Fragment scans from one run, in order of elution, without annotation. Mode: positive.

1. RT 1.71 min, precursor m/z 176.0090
[97.994,255]
[98.985,83]
[101.002,168]
[106.999,337]
[107.996,53]
[108.993,89]
[116.005,999]
[117.002,90]
[118.001,69]
[125.011,163]
[126.008,103]
[137.001,360]
[138.996,48]
[146.007,763]
[146.061,72]
[147.004,185]
[148.006,95]

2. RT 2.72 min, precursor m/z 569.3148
[369.145,56]
[569.314,999]

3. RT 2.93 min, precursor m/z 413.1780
[114.121,64]
[145.102,67]
[161.092,47]
[163.076,42]
[199.110,71]
[207.104,45]
[229.084,75]
[241.087,43]
[304.097,47]
[313.143,51]
[396.264,60]
[397.242,45]
[411.161,59]
[411.197,52]
[411.244,64]
[413.179,999]

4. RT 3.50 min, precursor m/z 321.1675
[119.086,119]
[129.068,52]
[133.070,54]
[133.099,51]
[137.059,80]
[159.117,97]
[162.973,138]
[164.973,63]
[165.092,78]
[171.115,131]
[180.985,76]
[198.994,82]
[211.134,102]
[222.159,54]
[240.992,80]
[319.157,83]
[319.184,61]
[321.167,999]

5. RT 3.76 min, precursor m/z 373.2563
[203.142,38]
[268.263,999]
[269.266,227]
[270.274,81]
[275.200,54]
[293.207,42]
[371.325,119]
[373.256,787]

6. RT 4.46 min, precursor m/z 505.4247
[105.068,70]
[107.086,45]
[109.102,55]
[171.116,43]
[259.205,73]
[349.305,69]
[375.251,52]
[375.334,45]
[505.424,999]

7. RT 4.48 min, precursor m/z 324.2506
[172.097,56]
[278.204,69]
[285.176,48]
[291.188,107]
[324.251,999]

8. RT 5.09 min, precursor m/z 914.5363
[914.534,999]

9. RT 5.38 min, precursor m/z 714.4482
[712.379,103]
[714.449,999]

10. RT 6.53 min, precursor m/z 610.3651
[271.144,152]
[610.365,999]

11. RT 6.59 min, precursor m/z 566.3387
[254.096,187]
[315.149,130]
[337.105,229]
[338.103,132]
[566.339,999]

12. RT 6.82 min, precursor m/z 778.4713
[100.112,62]
[161.094,95]
[330.177,79]
[413.231,50]
[718.449,174]
[719.453,187]
[778.471,999]

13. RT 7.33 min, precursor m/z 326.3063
[217.048,609]
[326.305,999]

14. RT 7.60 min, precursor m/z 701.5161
[163.108,74]
[173.103,44]
[190.128,41]
[313.271,41]
[314.275,59]
[701.518,999]

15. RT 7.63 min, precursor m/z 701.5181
[267.157,16]
[313.272,11]
[699.405,10]
[699.445,8]
[701.518,999]

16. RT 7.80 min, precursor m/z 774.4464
[149.056,170]
[150.065,96]
[430.705,69]
[695.405,49]
[770.487,198]
[771.469,107]
[774.446,999]

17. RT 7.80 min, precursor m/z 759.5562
[115.112,15]
[757.498,15]
[759.557,999]

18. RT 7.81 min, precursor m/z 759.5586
[115.114,8]
[157.104,13]
[245.120,9]
[481.372,14]
[759.558,999]

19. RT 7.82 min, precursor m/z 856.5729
[112.119,106]
[205.087,72]
[309.240,54]
[633.329,79]
[824.551,65]
[825.537,54]
[856.574,999]

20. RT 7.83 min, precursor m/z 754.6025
[111.081,457]
[115.111,490]
[137.095,995]
[149.058,376]
[183.116,417]
[195.139,785]
[225.183,590]
[251.202,999]
[252.205,424]
[277.219,512]
[287.234,490]
[481.365,516]
[513.389,737]
[514.415,501]
[545.422,675]
[705.556,590]
[737.570,505]
[751.465,420]

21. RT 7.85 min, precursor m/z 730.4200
[149.058,74]
[313.271,66]
[726.470,76]
[727.479,74]
[728.480,95]
[730.421,999]

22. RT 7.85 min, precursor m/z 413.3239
[95.083,72]
[413.324,999]

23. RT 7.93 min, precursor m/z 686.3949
[150.063,26]
[231.063,27]
[248.072,46]
[271.147,35]
[275.090,28]
[563.351,41]
[670.445,25]
[682.433,33]
[683.441,79]
[684.477,29]
[686.395,999]

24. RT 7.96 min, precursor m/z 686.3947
[149.063,27]
[278.075,36]
[435.197,26]
[565.375,23]
[573.251,30]
[682.446,27]
[683.444,40]
[686.395,999]

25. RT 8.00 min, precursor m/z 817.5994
[170.109,34]
[173.120,38]
[305.214,35]
[347.184,22]
[347.214,24]
[817.598,999]

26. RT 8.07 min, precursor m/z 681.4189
[101.060,55]
[105.035,94]
[149.061,249]
[155.108,85]
[163.118,97]
[313.275,267]
[425.178,229]
[497.309,212]
[498.315,138]
[679.418,77]
[679.450,96]
[681.417,999]

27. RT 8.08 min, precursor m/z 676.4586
[121.102,44]
[149.058,58]
[165.128,69]
[239.164,165]
[240.169,78]
[241.143,128]
[257.250,84]
[313.274,999]
[314.275,201]
[315.270,75]
[477.389,102]
[479.376,229]
[480.381,53]
[497.301,56]
[497.377,76]
[514.410,42]
[674.496,48]

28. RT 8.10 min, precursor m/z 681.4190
[123.117,61]
[149.060,292]
[207.099,117]
[243.087,53]
[277.217,58]
[313.277,149]
[337.114,51]
[425.173,254]
[426.181,61]
[427.186,56]
[437.205,50]
[497.307,390]
[498.306,248]
[681.419,999]

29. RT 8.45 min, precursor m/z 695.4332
[221.115,48]
[257.163,47]
[313.271,81]
[399.214,57]
[439.198,98]
[441.205,49]
[497.308,249]
[498.305,44]
[695.432,999]

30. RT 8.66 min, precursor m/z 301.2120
[103.074,56]
[128.148,57]
[131.083,56]
[135.117,34]
[137.130,61]
[139.110,35]
[239.233,88]
[240.242,216]
[257.246,101]
[258.251,895]
[259.253,165]
[275.262,38]
[276.260,207]
[277.266,65]
[301.212,999]

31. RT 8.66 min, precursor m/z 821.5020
[145.102,37]
[243.084,25]
[307.226,42]
[313.271,27]
[314.280,24]
[335.262,29]
[347.183,77]
[491.260,52]
[497.306,172]
[497.379,37]
[498.312,60]
[565.262,99]
[566.264,23]
[567.292,23]
[619.307,87]
[685.358,30]
[697.416,31]
[821.502,999]

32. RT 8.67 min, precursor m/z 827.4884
[185.042,114]
[243.088,103]
[315.105,107]
[491.262,370]
[492.261,172]
[551.498,99]
[619.308,918]
[620.312,221]
[633.337,125]
[685.352,101]
[700.385,120]
[727.400,116]
[728.400,146]
[809.486,126]
[823.513,545]
[824.510,371]
[825.474,999]
[827.487,855]

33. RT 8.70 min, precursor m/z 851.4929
[315.105,87]
[331.215,71]
[357.208,60]
[369.151,77]
[423.159,92]
[451.187,60]
[455.181,54]
[517.280,163]
[589.289,95]
[716.372,55]
[725.386,363]
[726.389,238]
[765.423,95]
[766.421,65]
[833.474,83]
[848.511,56]
[849.530,123]
[851.492,999]

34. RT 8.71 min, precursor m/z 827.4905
[243.084,118]
[301.215,132]
[373.109,93]
[491.260,103]
[493.277,180]
[565.297,105]
[578.303,100]
[619.307,337]
[620.311,97]
[699.361,116]
[699.408,123]
[754.416,96]
[767.435,113]
[781.455,162]
[823.506,284]
[824.516,235]
[825.482,490]
[827.493,999]

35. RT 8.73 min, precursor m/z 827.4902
[243.083,106]
[301.092,139]
[491.259,104]
[493.278,176]
[497.305,99]
[505.273,183]
[619.306,199]
[659.338,97]
[671.422,101]
[699.398,103]
[753.419,177]
[754.434,107]
[781.452,219]
[782.443,123]
[823.508,284]
[824.524,179]
[825.482,414]
[827.493,999]

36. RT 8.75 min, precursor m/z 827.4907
[95.085,83]
[243.084,179]
[301.090,116]
[315.103,131]
[401.146,92]
[491.258,119]
[505.276,86]
[506.278,108]
[577.300,86]
[603.315,85]
[671.374,196]
[753.419,207]
[754.421,111]
[809.473,81]
[823.511,147]
[824.508,114]
[825.481,173]
[827.492,999]

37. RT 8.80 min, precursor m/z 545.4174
[135.114,66]
[142.940,61]
[461.193,61]
[476.218,112]
[545.418,999]

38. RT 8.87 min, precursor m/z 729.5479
[313.271,21]
[591.268,27]
[729.549,999]

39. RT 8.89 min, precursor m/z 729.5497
[677.557,19]
[726.482,23]
[729.551,999]

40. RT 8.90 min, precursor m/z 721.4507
[111.082,72]
[111.116,65]
[143.142,49]
[161.094,51]
[279.206,55]
[313.269,88]
[333.238,54]
[465.211,117]
[483.389,80]
[497.309,153]
[498.308,77]
[515.417,93]
[547.438,58]
[559.436,47]
[561.445,49]
[719.463,84]
[719.531,83]
[721.450,999]

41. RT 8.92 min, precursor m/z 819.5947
[123.117,33]
[156.138,59]
[171.117,32]
[200.031,32]
[200.165,999]
[201.168,128]
[233.189,36]
[235.203,33]
[309.241,55]
[313.275,75]
[347.188,34]
[497.309,33]
[802.570,49]
[803.570,75]
[819.596,309]

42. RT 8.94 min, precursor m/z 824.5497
[133.101,84]
[145.100,76]
[159.115,78]
[185.049,86]
[200.164,411]
[201.166,168]
[309.241,115]
[321.248,79]
[347.182,77]
[577.295,80]
[591.320,122]
[661.350,137]
[681.418,80]
[809.477,83]
[820.597,89]
[821.506,91]
[821.601,87]
[824.550,999]

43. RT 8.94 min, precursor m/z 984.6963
[145.064,32]
[313.275,31]
[984.696,999]

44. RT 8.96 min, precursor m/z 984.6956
[151.080,36]
[169.092,24]
[171.170,36]
[172.180,35]
[255.138,33]
[313.273,28]
[338.196,36]
[390.224,34]
[770.543,31]
[958.372,23]
[963.714,28]
[964.716,44]
[984.697,999]

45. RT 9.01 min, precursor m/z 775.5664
[144.099,37]
[145.102,47]
[147.082,31]
[147.117,24]
[156.138,78]
[165.059,26]
[199.867,38]
[200.165,999]
[201.168,138]
[355.200,20]
[521.281,22]
[637.351,42]
[679.396,21]
[719.439,33]
[758.541,48]
[759.546,44]
[760.554,41]
[775.568,187]

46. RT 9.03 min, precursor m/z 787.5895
[129.076,23]
[133.102,29]
[135.078,22]
[209.129,23]
[228.205,20]
[313.276,32]
[495.312,23]
[607.437,54]
[625.452,38]
[787.589,999]

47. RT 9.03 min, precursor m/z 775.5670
[109.099,34]
[144.105,40]
[156.140,26]
[159.116,24]
[200.165,999]
[201.169,191]
[233.189,33]
[311.262,28]
[611.466,24]
[758.537,105]
[759.549,36]
[773.497,20]
[775.570,235]

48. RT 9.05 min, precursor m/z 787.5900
[149.095,24]
[313.277,26]
[607.432,23]
[625.462,19]
[785.488,17]
[787.589,999]

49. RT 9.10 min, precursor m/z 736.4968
[144.090,23]
[156.137,31]
[200.163,154]
[201.169,31]
[202.166,23]
[309.256,24]
[338.238,20]
[716.513,20]
[732.552,67]
[733.550,32]
[733.590,25]
[734.549,20]
[736.497,999]

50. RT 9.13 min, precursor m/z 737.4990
[200.165,122]
[201.167,100]
[337.116,74]
[560.428,78]
[733.544,111]
[735.469,84]
[737.497,999]

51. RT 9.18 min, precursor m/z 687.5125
[144.100,98]
[156.138,153]
[200.165,999]
[201.169,190]
[202.173,76]
[670.487,265]
[671.490,155]
[672.504,65]
[684.523,53]
[687.516,249]

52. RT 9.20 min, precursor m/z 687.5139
[142.937,26]
[144.101,53]
[149.096,17]
[156.138,70]
[165.089,28]
[200.165,999]
[201.168,117]
[202.168,26]
[233.191,33]
[670.485,212]
[671.491,105]
[687.515,192]

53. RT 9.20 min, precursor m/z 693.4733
[149.130,88]
[200.168,49]
[201.169,55]
[673.499,67]
[690.452,49]
[690.580,44]
[691.500,43]
[693.474,999]

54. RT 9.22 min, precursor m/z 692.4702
[200.168,88]
[201.170,41]
[672.493,47]
[689.510,51]
[692.469,999]

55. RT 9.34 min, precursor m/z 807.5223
[135.113,67]
[163.148,35]
[185.041,58]
[195.120,35]
[239.235,60]
[264.273,62]
[313.280,49]
[333.200,71]
[497.313,148]
[497.396,37]
[498.317,52]
[508.410,40]
[519.300,50]
[551.285,125]
[567.328,36]
[804.489,36]
[805.504,153]
[807.521,999]

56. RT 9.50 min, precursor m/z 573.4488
[135.116,33]
[573.448,999]

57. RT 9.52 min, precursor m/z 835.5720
[216.142,999]
[217.145,155]
[218.138,93]
[233.193,41]
[277.217,41]
[835.569,160]

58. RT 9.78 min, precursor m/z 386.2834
[134.097,390]
[135.105,44]
[149.021,62]
[184.894,48]
[314.189,79]
[315.195,111]
[316.198,75]
[386.285,999]

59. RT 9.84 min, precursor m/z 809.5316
[201.039,155]
[232.122,118]
[301.088,405]
[315.104,108]
[373.111,235]
[377.266,118]
[385.180,114]
[413.262,157]
[498.313,98]
[533.268,108]
[570.335,124]
[655.394,115]
[669.416,137]
[672.404,124]
[789.513,176]
[806.483,104]
[807.522,999]
[809.529,147]

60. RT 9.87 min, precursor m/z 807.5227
[185.041,61]
[301.089,52]
[313.274,52]
[371.167,75]
[373.111,95]
[377.265,55]
[385.186,52]
[413.267,999]
[414.269,347]
[415.271,79]
[497.307,168]
[498.309,59]
[569.325,164]
[639.410,56]
[680.441,45]
[721.445,43]
[789.509,51]
[807.523,518]

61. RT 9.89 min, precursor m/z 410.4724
[301.140,220]
[410.471,999]

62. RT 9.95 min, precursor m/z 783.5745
[281.173,13]
[301.141,53]
[393.299,999]
[394.302,203]
[395.303,30]
[413.267,453]
[414.270,100]
[415.272,18]

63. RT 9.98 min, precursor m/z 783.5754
[189.015,14]
[281.171,16]
[301.142,46]
[393.299,999]
[394.302,250]
[395.302,28]
[413.267,495]
[414.269,116]
[415.271,19]
[589.483,15]

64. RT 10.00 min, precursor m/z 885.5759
[301.144,51]
[413.270,470]
[414.267,136]
[495.299,999]
[496.305,223]
[497.306,95]
[882.585,54]
[885.574,72]

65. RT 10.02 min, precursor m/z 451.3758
[301.143,59]
[413.267,999]
[414.266,43]
[451.373,158]

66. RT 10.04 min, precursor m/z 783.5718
[173.131,47]
[185.042,61]
[301.148,50]
[313.270,115]
[373.115,50]
[393.298,999]
[394.300,411]
[394.353,56]
[395.304,59]
[413.266,556]
[414.267,142]
[415.273,50]
[479.256,47]
[491.262,85]
[493.262,49]
[587.464,55]
[588.477,39]
[781.485,277]

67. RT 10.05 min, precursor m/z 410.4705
[109.099,149]
[181.097,122]
[189.014,158]
[301.141,999]
[317.285,155]
[391.363,245]
[410.473,347]

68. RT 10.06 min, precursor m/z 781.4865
[301.137,68]
[308.234,39]
[313.275,79]
[393.298,999]
[394.304,267]
[395.302,37]
[413.266,332]
[414.268,111]
[415.267,56]
[491.257,187]
[492.263,52]
[497.309,73]
[531.296,97]
[573.320,39]
[587.464,49]
[778.565,38]
[779.550,40]
[781.486,796]

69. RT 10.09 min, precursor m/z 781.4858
[293.201,62]
[299.254,72]
[307.228,180]
[309.243,50]
[313.276,126]
[314.286,47]
[347.257,65]
[385.201,51]
[393.297,999]
[394.302,161]
[413.267,558]
[414.275,129]
[491.258,62]
[531.289,67]
[587.473,60]
[681.419,176]
[778.515,48]
[781.488,344]

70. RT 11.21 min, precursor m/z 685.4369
[685.437,999]

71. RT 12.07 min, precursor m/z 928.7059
[165.095,44]
[177.169,47]
[233.191,128]
[233.234,55]
[234.191,55]
[275.236,69]
[277.219,139]
[309.279,999]
[310.282,288]
[311.280,63]
[335.288,75]
[928.703,593]

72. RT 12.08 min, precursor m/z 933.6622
[233.191,29]
[273.256,55]
[309.278,321]
[310.283,133]
[311.288,43]
[928.711,39]
[929.714,92]
[930.723,47]
[931.719,40]
[933.661,999]

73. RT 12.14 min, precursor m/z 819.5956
[283.266,77]
[284.265,116]
[497.303,61]
[648.440,60]
[751.531,469]
[752.537,152]
[815.641,106]
[816.636,55]
[817.546,66]
[819.594,999]

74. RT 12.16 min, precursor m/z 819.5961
[283.260,169]
[284.267,105]
[495.297,91]
[497.304,86]
[751.530,545]
[752.536,352]
[753.540,182]
[773.507,73]
[815.633,89]
[816.637,55]
[819.596,999]

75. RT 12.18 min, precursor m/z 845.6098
[309.279,123]
[310.281,144]
[775.529,53]
[841.649,94]
[845.612,999]

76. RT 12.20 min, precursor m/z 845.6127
[147.118,27]
[165.093,27]
[234.192,16]
[309.280,103]
[310.281,79]
[311.283,18]
[775.524,35]
[777.541,36]
[778.539,16]
[841.652,78]
[841.748,21]
[842.664,45]
[843.672,27]
[845.611,999]

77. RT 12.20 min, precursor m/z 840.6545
[111.115,47]
[123.120,31]
[149.102,54]
[161.135,31]
[165.093,45]
[233.188,118]
[234.192,48]
[277.217,82]
[278.223,43]
[309.279,999]
[310.282,306]
[775.528,41]
[836.565,32]
[837.545,30]
[837.709,29]
[838.717,48]
[840.653,526]

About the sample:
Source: Cyanobacteria
MS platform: maXis
Title: Cyanobacteria Plate 32 33 34
